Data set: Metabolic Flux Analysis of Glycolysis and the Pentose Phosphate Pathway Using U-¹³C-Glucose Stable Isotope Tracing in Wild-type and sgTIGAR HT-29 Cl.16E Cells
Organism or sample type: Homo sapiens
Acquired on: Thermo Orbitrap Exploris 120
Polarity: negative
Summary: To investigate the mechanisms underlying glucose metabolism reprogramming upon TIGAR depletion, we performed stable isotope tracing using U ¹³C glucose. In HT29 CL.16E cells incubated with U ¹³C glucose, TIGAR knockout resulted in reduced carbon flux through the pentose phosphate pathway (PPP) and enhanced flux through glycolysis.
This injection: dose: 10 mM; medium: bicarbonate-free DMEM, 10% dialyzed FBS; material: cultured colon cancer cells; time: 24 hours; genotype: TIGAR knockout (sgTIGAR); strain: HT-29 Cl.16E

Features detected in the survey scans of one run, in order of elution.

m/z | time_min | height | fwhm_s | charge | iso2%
165.0194 | 4.13 | 3.4e5 | 2 | - | -
630.1208 | 4.13 | 2.9e5 | 1 | - | -
449.9485 | 4.13 | 2.8e5 | 3 | - | -
749.0800 | 4.13 | 2.7e5 | 2 | - | -
81.9532 | 4.13 | 2.3e5 | 2 | - | -
251.0178 | 4.13 | 2.1e5 | 2 | - | -
684.0036 | 4.13 | 1.9e5 | 2 | - | -
116.9286 | 4.14 | 5.1e5 | 5 | - | -
125.0045 | 4.14 | 4.9e5 | 3 | - | -
396.0185 | 4.14 | 3.9e5 | 2 | - | -
374.0366 | 4.14 | 3.6e5 | 2 | - | -
387.1136 | 4.14 | 3.5e5 | 1 | - | -
543.0151 | 4.14 | 3.1e5 | 3 | - | -
133.0143 | 4.14 | 2.3e5 | 2 | - | -
755.1353 | 4.14 | 2.2e5 | 2 | - | -
233.0622 | 4.14 | 2.0e5 | 3 | - | -
191.0198 | 4.14 | 2.0e5 | 2 | - | -
106.9809 | 4.14 | 1.9e5 | 3 | - | -
89.0244 | 4.14 | 8.7e5 | 3 | - | -
121.0296 | 4.14 | 3.0e5 | 4 | - | -
253.1446 | 4.14 | 2.8e5 | 4 | - | -
293.1758 | 4.14 | 2.6e5 | 3 | - | -
136.0244 | 4.14 | 2.6e5 | 3 | - | -
130.0622 | 4.15 | 1.1e6 | 4 | - | -
209.1547 | 4.15 | 5.9e5 | 4 | - | -
293.0328 | 4.15 | 5.8e5 | 4 | - | -
73.0295 | 4.15 | 2.1e5 | 7 | - | -
90.0471 | 4.15 | 1.7e6 | 2 | - | -
112.0517 | 4.15 | 7.2e5 | 5 | - | -
372.1187 | 4.15 | 3.7e5 | 2 | - | -
424.0555 | 4.15 | 3.7e5 | 2 | - | -
564.9973 | 4.15 | 3.7e5 | 1 | - | -
244.1020 | 4.15 | 3.5e5 | 1 | - | -
197.1547 | 4.15 | 2.0e5 | 4 | - | -
734.0221 | 4.15 | 1.9e5 | 1 | - | -
194.9058 | 4.15 | 1.9e5 | 7 | - | -
385.1309 | 4.16 | 1.9e6 | 2 | - | -
436.1130 | 4.16 | 1.5e6 | 2 | 1 | -
358.1119 | 4.16 | 1.5e6 | 2 | - | -
446.1466 | 4.16 | 7.2e5 | 2 | - | -
442.1332 | 4.16 | 6.4e5 | 2 | - | -
283.1137 | 4.16 | 6.2e5 | 2 | - | -
364.0918 | 4.16 | 5.3e5 | 2 | - | -
155.0462 | 4.16 | 2.9e5 | 4 | - | -
181.9660 | 4.16 | 2.4e5 | 2 | - | -
239.0772 | 4.16 | 1.3e6 | 1 | - | -
360.1090 | 4.16 | 6.5e5 | 1 | - | -
374.0939 | 4.16 | 5.2e5 | 1 | - | -
453.2048 | 4.16 | 5.0e5 | 1 | - | -
347.0749 | 4.16 | 3.5e5 | 1 | - | -
146.9660 | 4.16 | 2.2e5 | 1 | - | -
462.1859 | 4.16 | 1.9e5 | 3 | - | -
167.0657 | 4.16 | 2.0e6 | 1 | - | -
281.0215 | 4.16 | 9.3e5 | 1 | - | -
149.0456 | 4.16 | 9.1e5 | 1 | - | -
311.0984 | 4.16 | 8.5e5 | 1 | - | -
159.0023 | 4.16 | 8.4e5 | 1 | - | -
247.1041 | 4.16 | 8.1e5 | 1 | - | -
161.0455 | 4.16 | 6.7e5 | 1 | - | -
85.0043 | 4.16 | 5.9e5 | 1 | - | -
116.0717 | 4.16 | 5.4e5 | 9 | - | -
105.0379 | 4.16 | 3.5e5 | 1 | - | -
89.0429 | 4.16 | 2.5e5 | 2 | - | -
113.0244 | 4.16 | 2.2e5 | 1 | - | -
229.0806 | 4.17 | 1.1e6 | 1 | - | -
314.0938 | 4.17 | 7.8e5 | 1 | - | -
158.0435 | 4.17 | 4.5e5 | 1 | - | -
179.0561 | 4.17 | 3.3e5 | 4 | - | -
112.9225 | 4.17 | 3.2e5 | 7 | - | -
119.0170 | 4.17 | 2.5e5 | 2 | - | -
176.0096 | 4.17 | 2.0e6 | 3 | - | -
560.1029 | 4.17 | 1.8e6 | 1 | - | -
646.1406 | 4.17 | 1.7e6 | 1 | - | -
478.0998 | 4.17 | 1.6e6 | 1 | - | -
728.1438 | 4.17 | 1.4e6 | 1 | - | -
396.0967 | 4.17 | 1.2e6 | 1 | - | -
212.0653 | 4.17 | 8.2e5 | 1 | - | -
384.9716 | 4.17 | 2.9e5 | 1 | - | -
665.0720 | 4.18 | 2.0e6 | 2 | - | -
810.1475 | 4.18 | 1.2e6 | 1 | - | -
708.0462 | 4.18 | 9.1e5 | 1 | - | -
255.0566 | 4.18 | 9.1e5 | 2 | - | -
206.0105 | 4.18 | 7.8e5 | 1 | - | -
178.0066 | 4.18 | 5.4e5 | 2 | - | -
747.0750 | 4.18 | 1.5e6 | 2 | - | -
76.8974 | 4.18 | 1.2e6 | 2 | - | -
829.0779 | 4.18 | 1.0e6 | 2 | - | -
86.0089 | 4.18 | 9.6e5 | 1 | - | -
550.0479 | 4.18 | 7.3e5 | 2 | - | -
668.0280 | 4.18 | 6.6e5 | 1 | - | -
373.0105 | 4.19 | 1.6e6 | 10 | - | -
156.0277 | 4.19 | 1.1e6 | 2 | - | -
118.9695 | 4.19 | 1.0e6 | 9 | - | -
446.9816 | 4.19 | 9.8e5 | 2 | - | -
528.9846 | 4.19 | 9.7e5 | 2 | - | -
606.9008 | 4.19 | 6.8e5 | 1 | - | -
340.0158 | 4.19 | 4.2e5 | 1 | - | -
1031.5671 | 4.19 | 1.4e6 | 2 | - | -
364.9787 | 4.19 | 1.0e6 | 7 | - | -
96.7569 | 4.19 | 6.4e5 | 1 | - | -
991.0670 | 4.19 | 6.1e5 | 1 | - | -
990.5656 | 4.20 | 1.1e6 | 2 | - | -
447.0349 | 4.20 | 1.0e6 | 2 | - | -
882.0519 | 4.20 | 1.0e6 | 2 | - | -
895.0186 | 4.20 | 7.7e5 | 2 | - | -
141.0092 | 4.20 | 5.4e5 | 1 | - | -
79.5607 | 4.20 | 1.8e6 | 8 | - | -
772.9968 | 4.20 | 1.4e6 | 4 | - | -
198.9755 | 4.20 | 1.1e6 | 5 | - | -
854.9996 | 4.20 | 1.1e6 | 6 | - | -
97.7837 | 4.20 | 5.5e5 | 3 | - | -
282.9757 | 4.21 | 1.2e6 | 3 | - | -
76.2561 | 4.21 | 8.0e5 | 7 | - | -
692.9915 | 4.21 | 6.7e5 | 2 | - | -
701.0225 | 4.21 | 1.4e6 | 9 | - | -
203.0740 | 4.21 | 1.3e6 | 2 | - | -
610.9877 | 4.21 | 1.0e6 | 6 | - | -
203.0822 | 4.22 | 2.0e6 | 10 | - | -
606.9092 | 4.22 | 9.3e5 | 6 | - | -
216.0181 | 4.22 | 1.4e6 | 2 | - | -
932.5285 | 4.23 | 1.5e6 | 3 | - | -
106.7838 | 4.23 | 1.4e6 | 9 | - | -
455.0135 | 4.23 | 1.3e6 | 6 | - | -
390.0336 | 4.23 | 9.9e5 | 5 | - | -
88.6722 | 4.23 | 8.5e5 | 9 | - | -
137.7590 | 4.23 | 7.1e5 | 10 | - | -
964.0549 | 4.23 | 6.9e5 | 5 | - | -
1043.5517 | 4.24 | 1.1e6 | 9 | - | -
269.7356 | 4.24 | 4.7e5 | 2 | - | -
387.0043 | 4.24 | 8.8e5 | 4 | - | -
283.0286 | 4.24 | 6.2e5 | 1 | - | -
158.2600 | 4.24 | 5.3e5 | 1 | - | -
973.5295 | 4.25 | 1.6e6 | 2 | - | -
447.0350 | 4.25 | 1.1e6 | 2 | - | -
636.0431 | 4.25 | 1.9e6 | 8 | - | -
551.0599 | 4.25 | 1.8e6 | 5 | - | -
554.0402 | 4.25 | 1.7e6 | 9 | - | -
633.0692 | 4.25 | 1.5e6 | 9 | - | -
1014.5308 | 4.25 | 1.5e6 | 9 | - | -
127.0013 | 4.25 | 1.4e6 | 9 | - | -
291.0075 | 4.25 | 1.3e6 | 11 | - | -
96.7570 | 4.25 | 7.4e5 | 4 | - | -
619.0699 | 4.25 | 7.1e5 | 2 | - | -
387.0426 | 4.25 | 2.0e6 | 8 | - | -
715.0777 | 4.25 | 1.4e6 | 4 | - | -
124.0016 | 4.25 | 9.4e5 | 6 | - | -
740.0030 | 4.26 | 1.0e6 | 14 | - | -
591.0245 | 4.26 | 8.9e5 | 10 | - | -
509.0216 | 4.26 | 1.8e6 | 14 | - | -
1003.5527 | 4.26 | 1.4e6 | 2 | - | -
263.0123 | 4.26 | 5.2e5 | 2 | - | -
117.2580 | 4.26 | 5.1e5 | 7 | - | -
986.0115 | 4.27 | 1.9e6 | 9 | - | -
537.0663 | 4.27 | 5.9e5 | 2 | - | -
714.9969 | 4.27 | 1.4e6 | 5 | - | -
537.0167 | 4.27 | 1.3e6 | 10 | - | -
882.0517 | 4.27 | 8.1e5 | 5 | - | -
308.0308 | 4.27 | 7.1e5 | 4 | - | -
528.9845 | 4.27 | 6.3e5 | 4 | - | -
470.0213 | 4.27 | 6.3e5 | 4 | - | -
97.7837 | 4.27 | 5.8e5 | 4 | - | -
203.0740 | 4.28 | 9.3e5 | 4 | - | -
387.0129 | 4.28 | 1.8e6 | 6 | - | -
891.0244 | 4.28 | 1.2e6 | 5 | - | -
633.0080 | 4.28 | 1.2e6 | 4 | - | -
895.0182 | 4.29 | 8.4e5 | 12 | - | -
692.9911 | 4.29 | 6.4e5 | 2 | - | -
202.0743 | 4.29 | 6.1e5 | 5 | - | -
932.0264 | 4.29 | 2.0e6 | 6 | - | -
305.0383 | 4.29 | 8.6e5 | 4 | - | -
732.0157 | 4.29 | 6.5e5 | 8 | - | -
402.9998 | 4.30 | 8.9e5 | 3 | - | -
715.0052 | 4.30 | 7.4e5 | 2 | - | -
436.0247 | 4.30 | 1.7e6 | 3 | - | -
846.0396 | 4.30 | 8.4e5 | 2 | - | -
99.0064 | 4.30 | 6.1e5 | 6 | - | -
575.9969 | 4.30 | 5.6e5 | 5 | - | -
76.2561 | 4.30 | 5.3e5 | 3 | - | -
387.0042 | 4.30 | 8.2e5 | 4 | - | -
272.0187 | 4.30 | 6.2e5 | 2 | - | -
201.0576 | 4.30 | 5.0e5 | 2 | - | -
469.0510 | 4.31 | 1.2e6 | 5 | - | -
928.0425 | 4.31 | 6.9e5 | 2 | - | -
328.9844 | 4.31 | 5.3e5 | 2 | - | -
354.0216 | 4.31 | 1.8e6 | 2 | - | -
764.0369 | 4.31 | 1.7e6 | 2 | - | -
305.0070 | 4.31 | 6.2e5 | 7 | - | -
283.0286 | 4.32 | 9.6e5 | 2 | - | -
447.0348 | 4.32 | 9.3e5 | 8 | - | -
856.0783 | 4.32 | 7.4e5 | 4 | - | -
693.0759 | 4.32 | 4.2e5 | 6 | - | -
130.0874 | 4.32 | 4.1e5 | 1 | - | -
977.0209 | 4.32 | 6.9e5 | 6 | - | -
1026.0096 | 4.33 | 1.0e6 | 6 | - | -
985.5096 | 4.33 | 8.0e5 | 5 | - | -
813.0153 | 4.33 | 1.5e6 | 13 | - | -
974.0312 | 4.33 | 6.8e5 | 3 | - | -
249.1197 | 4.33 | 5.7e5 | 4 | - | -
528.9847 | 4.33 | 5.0e5 | 2 | - | -
410.9872 | 4.34 | 1.6e6 | 7 | - | -
510.0252 | 4.34 | 4.4e5 | 4 | - | -
891.5270 | 4.34 | 9.6e5 | 5 | - | -
1026.5118 | 4.35 | 5.0e5 | 2 | - | -
944.0065 | 4.35 | 1.2e6 | 8 | 2 | -
714.9968 | 4.35 | 5.2e5 | 2 | - | -
447.0666 | 4.35 | 4.0e5 | 5 | - | -
718.0127 | 4.35 | 3.7e5 | 6 | - | -
862.5048 | 4.36 | 7.2e5 | 4 | - | -
903.5068 | 4.36 | 6.6e5 | 5 | - | -
633.0081 | 4.36 | 5.9e5 | 4 | - | -
492.9903 | 4.36 | 1.5e6 | 15 | - | -
263.0125 | 4.36 | 7.2e5 | 4 | - | -
328.9843 | 4.36 | 5.9e5 | 4 | - | -
814.0191 | 4.36 | 5.0e5 | 4 | - | -
139.0434 | 4.36 | 4.4e5 | 2 | - | -
308.0307 | 4.36 | 3.6e5 | 2 | - | -
320.9970 | 4.36 | 3.3e5 | 7 | - | -
120.0316 | 4.36 | 3.0e5 | 4 | - | -
365.0635 | 4.37 | 3.0e5 | 2 | - | -
904.0089 | 4.37 | 1.2e6 | 10 | - | -
365.0315 | 4.37 | 5.4e5 | 8 | - | -
201.0574 | 4.37 | 5.0e5 | 3 | - | -
116.0717 | 4.37 | 4.0e5 | 3 | - | -
780.5027 | 4.37 | 3.9e5 | 4 | - | -
483.1331 | 4.37 | 3.2e5 | 2 | - | -
423.1120 | 4.38 | 1.8e6 | 2 | 1 | -
427.0187 | 4.38 | 1.3e6 | 9 | - | -
529.0378 | 4.38 | 2.6e5 | 3 | - | -
470.0215 | 4.38 | 2.3e5 | 3 | - | -
485.0032 | 4.38 | 1.3e6 | 10 | 1 | -
410.0479 | 4.38 | 4.5e5 | 6 | - | -
937.0019 | 4.38 | 2.7e5 | 2 | - | -
733.0130 | 4.38 | 2.5e5 | 5 | - | -
91.2231 | 4.38 | 1.9e5 | 4 | - | -
246.0417 | 4.39 | 1.6e6 | 8 | 1 | -
862.0039 | 4.39 | 7.8e5 | 3 | - | -
821.5044 | 4.39 | 5.8e5 | 3 | - | -
996.9894 | 4.39 | 4.5e5 | 4 | - | -
741.0045 | 4.39 | 3.3e5 | 4 | - | -
823.0074 | 4.39 | 2.6e5 | 3 | - | -
100.0404 | 4.39 | 2.4e5 | 6 | - | -
873.9848 | 4.39 | 5.9e5 | 4 | 2 | -
860.9950 | 4.39 | 2.9e5 | 7 | - | -
783.0257 | 4.39 | 2.8e5 | 4 | - | -
305.0788 | 4.39 | 2.6e5 | 6 | - | -
945.0094 | 4.39 | 2.4e5 | 3 | - | -
345.0154 | 4.39 | 1.3e6 | 13 | - | -
780.0012 | 4.39 | 7.4e5 | 6 | - | -
791.9819 | 4.39 | 6.6e5 | 6 | - | -
223.0275 | 4.39 | 5.1e5 | 4 | - | -
709.9785 | 4.39 | 4.1e5 | 4 | - | -
708.0462 | 4.39 | 2.4e5 | 5 | - | -
463.0123 | 4.39 | 2.3e5 | 2 | - | -
672.9704 | 4.40 | 4.9e5 | 3 | - | -
914.9862 | 4.40 | 4.7e5 | 4 | 2 | -
967.9680 | 4.40 | 3.9e5 | 4 | - | -
181.0289 | 4.40 | 3.1e5 | 2 | - | -
869.9911 | 4.40 | 2.6e5 | 3 | - | -
209.0044 | 4.40 | 2.4e5 | 5 | - | -
1008.9693 | 4.40 | 8.4e5 | 6 | - | -
832.9833 | 4.41 | 5.8e5 | 8 | 2 | -
955.9877 | 4.41 | 4.9e5 | 4 | 2 | -
754.9734 | 4.41 | 4.6e5 | 8 | - | -
328.0449 | 4.41 | 2.9e5 | 6 | - | -
927.4678 | 4.41 | 2.9e5 | 3 | - | -
997.4903 | 4.41 | 2.6e5 | 2 | - | -
1000.9822 | 4.41 | 2.4e5 | 6 | - | -
910.9925 | 4.41 | 2.2e5 | 4 | - | -
738.0601 | 4.41 | 5.2e5 | 3 | - | -
885.9652 | 4.41 | 4.2e5 | 6 | - | -
1010.0355 | 4.41 | 2.6e5 | 2 | - | -
118.9695 | 4.42 | 3.1e5 | 1 | - | -
141.0133 | 4.42 | 9.2e5 | 2 | - | -
636.0098 | 4.42 | 3.9e5 | 7 | - | -
775.0790 | 4.42 | 2.3e5 | 3 | - | -
492.0510 | 4.43 | 5.7e5 | 6 | - | -
574.0538 | 4.43 | 4.4e5 | 6 | - | -
820.0633 | 4.43 | 4.1e5 | 3 | - | -
656.0571 | 4.43 | 4.1e5 | 5 | - | -
114.0561 | 4.43 | 3.8e5 | 29 | - | -
387.0107 | 4.43 | 3.8e5 | 3 | - | -
927.9693 | 4.43 | 2.9e5 | 3 | - | -
119.0728 | 4.43 | 1.9e5 | 9 | - | -
390.0005 | 4.43 | 7.3e5 | 10 | - | -
844.9640 | 4.43 | 5.5e5 | 6 | 1 | -
554.0069 | 4.43 | 5.3e5 | 8 | - | -
750.9801 | 4.43 | 4.3e5 | 7 | 2 | -
836.9765 | 4.43 | 4.0e5 | 8 | - | -
918.9794 | 4.43 | 3.7e5 | 9 | - | -
697.9975 | 4.43 | 2.9e5 | 4 | - | -
792.4833 | 4.43 | 2.8e5 | 6 | 2 | -
668.9770 | 4.43 | 2.5e5 | 2 | - | -
201.0255 | 4.44 | 1.4e6 | 13 | - | -
799.9687 | 4.44 | 2.3e5 | 5 | 2 | -
651.0085 | 4.44 | 2.0e5 | 4 | - | -
112.0517 | 4.44 | 5.1e5 | 10 | - | -
472.0037 | 4.44 | 4.6e5 | 8 | - | -
696.9889 | 4.44 | 3.0e5 | 8 | - | -
164.0387 | 4.44 | 1.5e6 | 7 | - | -
926.9668 | 4.44 | 6.4e5 | 7 | - | -
307.9976 | 4.44 | 5.4e5 | 10 | - | -
130.0874 | 4.44 | 5.0e5 | 59 | - | -
840.9700 | 4.44 | 2.5e5 | 4 | - | -
979.9485 | 4.44 | 2.1e5 | 5 | - | -
143.9914 | 4.45 | 1.6e6 | 1 | - | -
803.9624 | 4.45 | 3.0e5 | 7 | - | -
881.9713 | 4.45 | 2.7e5 | 4 | - | -
614.9859 | 4.45 | 2.9e5 | 5 | - | -
590.9675 | 4.45 | 2.4e5 | 8 | - | -
950.9273 | 4.45 | 2.2e5 | 3 | - | -
305.0139 | 4.45 | 2.0e5 | 2 | - | -
119.0170 | 4.46 | 7.9e5 | 2 | - | -
225.9945 | 4.46 | 5.8e5 | 7 | - | -
249.0163 | 4.46 | 5.3e5 | 4 | - | -
762.9606 | 4.46 | 3.8e5 | 4 | - | -
168.9894 | 4.46 | 3.3e5 | 63 | - | -
202.0264 | 4.46 | 2.2e5 | 8 | - | -
143.9914 | 4.46 | 1.6e6 | 2 | - | -
203.0232 | 4.46 | 2.3e5 | 8 | - | -
938.9474 | 4.46 | 2.1e5 | 5 | - | -
335.1476 | 4.46 | 2.1e5 | 5 | - | -
91.0504 | 4.47 | 1.5e6 | 5 | - | -
852.9508 | 4.47 | 1.9e5 | 5 | - | -
259.0911 | 4.47 | 7.6e5 | 3 | 1 | -
92.0345 | 4.47 | 6.2e5 | 8 | - | -
146.9659 | 4.47 | 6.0e5 | 2 | - | -
170.0572 | 4.47 | 4.8e5 | 2 | - | -
89.0244 | 4.48 | 3.5e5 | 6 | - | -
223.0279 | 4.48 | 4.6e5 | 2 | - | -
167.0657 | 4.48 | 4.1e5 | 6 | - | -
778.9922 | 4.48 | 3.0e5 | 7 | - | -
459.1943 | 4.48 | 3.7e5 | 2 | - | -
118.0412 | 4.48 | 3.3e5 | 7 | - | -
146.9659 | 4.49 | 1.0e6 | 1 | - | -
119.0170 | 4.49 | 9.0e5 | 3 | - | -
156.0278 | 4.50 | 6.5e5 | 1 | - | -
141.0139 | 4.50 | 2.4e5 | 2 | - | -
158.0342 | 4.50 | 2.4e5 | 1 | - | -
196.9942 | 4.50 | 2.6e5 | 4 | - | -
154.9473 | 4.51 | 6.8e5 | 3 | - | -
172.9579 | 4.51 | 4.5e5 | 2 | - | -
648.0462 | 4.51 | 4.1e5 | 2 | - | -
672.0075 | 4.51 | 3.2e5 | 2 | 1 | 36
754.0105 | 4.51 | 2.2e5 | 1 | - | -
402.0370 | 4.51 | 7.6e5 | 3 | 1 | -
320.0340 | 4.51 | 7.1e5 | 4 | 1 | -
484.0401 | 4.51 | 5.2e5 | 3 | 1 | -
88.0403 | 4.51 | 4.7e5 | 1 | - | -
85.0043 | 4.51 | 4.4e5 | 21 | - | -
566.0432 | 4.51 | 4.4e5 | 2 | 1 | -
522.1900 | 4.51 | 2.7e5 | 4 | - | -
486.0468 | 4.51 | 2.0e5 | 2 | - | -
221.0307 | 4.52 | 1.0e6 | 3 | 1 | 47
322.0407 | 4.52 | 3.3e5 | 4 | 1 | -
769.0213 | 4.52 | 2.0e5 | 2 | - | -
178.9837 | 4.52 | 7.2e5 | 1 | - | -
663.0571 | 4.52 | 2.4e5 | 2 | 1 | 73
280.0287 | 4.52 | 1.9e5 | 5 | - | -
215.0649 | 4.53 | 1.9e6 | 2 | - | -
159.0023 | 4.53 | 1.8e6 | 3 | 1 | -
158.0345 | 4.53 | 1.5e6 | 2 | - | -
92.0345 | 4.53 | 1.0e6 | 3 | - | -
161.0090 | 4.53 | 7.6e5 | 1 | - | -
217.0716 | 4.53 | 7.5e5 | 2 | - | -
259.0911 | 4.53 | 5.4e5 | 2 | 1 | -
134.0361 | 4.53 | 4.7e5 | 2 | - | -
499.0510 | 4.53 | 3.9e5 | 3 | 1 | -
72.0091 | 4.53 | 3.3e5 | 3 | - | -
516.0684 | 4.53 | 3.1e5 | 2 | - | -
404.0436 | 4.53 | 2.8e5 | 5 | - | -
596.0651 | 4.53 | 2.5e5 | 2 | - | -
432.0588 | 4.53 | 2.2e5 | 2 | - | -
261.0526 | 4.53 | 2.0e5 | 2 | - | -
786.0391 | 4.53 | 2.0e5 | 3 | - | -
704.0359 | 4.53 | 1.9e5 | 2 | - | -
417.0480 | 4.53 | 5.1e5 | 3 | 1 | -
335.0449 | 4.53 | 4.6e5 | 3 | 1 | -
298.0851 | 4.53 | 4.1e5 | 2 | - | -
337.0516 | 4.53 | 3.9e5 | 3 | - | -
419.0547 | 4.53 | 3.4e5 | 3 | - | -
581.0541 | 4.53 | 3.4e5 | 3 | - | -
501.0576 | 4.53 | 3.3e5 | 3 | - | -
680.0747 | 4.53 | 2.7e5 | 2 | - | -
598.0715 | 4.53 | 2.7e5 | 2 | - | -
583.0609 | 4.53 | 2.6e5 | 3 | - | -
165.0404 | 4.53 | 2.4e5 | 4 | - | -
434.0654 | 4.53 | 2.4e5 | 2 | - | -
75.0088 | 4.53 | 2.4e5 | 4 | - | -
514.0617 | 4.53 | 2.3e5 | 2 | - | -
298.1296 | 4.53 | 2.2e5 | 8 | 1 | -
75.0218 | 4.53 | 2.1e5 | 2 | - | -
200.0678 | 4.53 | 1.7e6 | 3 | - | -
196.9943 | 4.53 | 1.6e6 | 3 | 1 | 10
183.0606 | 4.53 | 1.4e6 | 3 | - | -
178.9837 | 4.53 | 6.9e5 | 2 | - | -
156.9442 | 4.53 | 2.3e5 | 2 | - | -
192.0877 | 4.53 | 2.1e5 | 2 | - | -
256.9611 | 4.53 | 2.0e5 | 3 | - | -
172.9579 | 4.54 | 1.8e6 | 3 | - | -
91.0504 | 4.54 | 1.2e6 | 8 | - | -
